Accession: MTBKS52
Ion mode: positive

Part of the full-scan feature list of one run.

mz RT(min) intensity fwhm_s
127.026 0.71 2.9e1 4
156.017 0.71 2.5e1 4
501.904 0.71 2.5e1 3
273.972 0.71 2.3e1 4
871.321 0.71 2.3e1 3
839.875 0.71 2.2e1 4
302.903 0.71 1.7e1 3
556.876 0.72 5.9e1 3
869.839 0.72 5.7e1 3
110.265 0.72 5.6e1 3
300.908 0.72 5.3e1 4
785.829 0.72 4.4e1 3
757.846 0.72 4.0e1 3
272.951 0.72 4.0e1 4
784.834 0.72 3.9e1 4
867.854 0.72 3.8e1 3
752.867 0.72 3.7e1 2
245.019 0.72 3.5e1 5
840.852 0.72 2.9e1 4
233.929 0.72 2.9e1 4
285.902 0.72 2.8e1 3
536.883 0.72 2.0e1 3
358.861 0.72 1.6e1 3
870.339 0.72 1.3e1 3
100.027 0.73 6.2e1 5
497.917 0.73 5.3e1 4
244.022 0.73 4.4e1 3
468.922 0.73 3.0e1 3
224.912 0.73 2.6e1 4
617.872 0.73 1.9e1 3
105.006 0.74 3.8e1 5
222.912 0.74 2.7e1 3
113.016 0.74 1.8e1 4
133.063 0.85 6.3e1 4
336.951 0.85 5.4e1 4
312.825 0.85 3.1e1 3
131.055 0.85 4.8e1 3
388.908 0.85 4.3e1 3
120.067 0.85 4.2e1 4
298.993 0.87 4.3e1 5
118.089 0.87 4.1e1 3
176.891 0.87 2.0e1 3
249.042 0.88 6.7e1 4
221.030 0.88 2.7e1 2
343.088 0.88 2.4e1 4
427.096 0.91 4.1e1 2
265.023 0.92 6.4e1 6
475.185 0.92 5.7e1 3
366.115 0.93 6.5e1 3
152.060 0.93 6.0e1 3
112.052 0.93 4.9e1 2
546.167 0.93 2.3e1 4
146.093 0.94 6.7e1 2
837.138 0.94 2.9e1 9
448.178 0.94 2.7e1 3
189.038 0.94 2.6e1 3
728.162 0.94 2.5e1 4
174.080 0.95 5.9e1 3
133.063 0.95 5.8e1 6
631.149 0.95 5.7e1 2
134.050 0.95 5.3e1 6
381.554 0.95 4.9e1 3
576.097 0.95 3.1e1 3
247.047 0.96 6.8e1 7
396.047 0.96 4.5e1 5
509.034 0.96 3.8e1 4
775.133 0.96 3.2e1 2
457.025 0.96 2.6e1 5
106.054 0.96 1.5e1 6
210.948 0.97 4.8e1 6
230.997 0.97 2.5e1 3
585.111 0.99 2.6e1 3
995.063 0.99 1.9e1 3
463.071 1.00 4.3e1 3
174.892 1.00 3.7e1 5
897.086 1.00 2.6e1 3
773.959 1.00 1.9e1 3
310.823 1.00 1.3e1 5
758.996 1.01 2.3e1 3
125.026 1.01 1.6e1 4
169.016 1.02 6.8e1 5
624.067 1.02 1.9e1 6
314.095 1.03 1.2e1 3
737.019 1.03 1.2e1 3
476.176 1.04 3.1e1 3
486.035 1.04 1.6e1 5
265.024 1.05 2.8e1 4
113.024 1.05 1.8e1 6
433.015 1.05 1.6e1 5
836.123 1.05 1.5e1 5
306.016 1.06 1.3e1 3
189.047 1.07 1.6e1 4
113.028 1.10 1.4e1 6
105.119 1.10 1.3e1 3
393.991 1.11 1.5e1 2
134.047 1.13 2.7e1 7
304.151 1.13 1.3e1 6
258.110 1.13 1.2e1 4
277.978 1.14 5.4e1 3
205.956 1.14 2.5e1 8
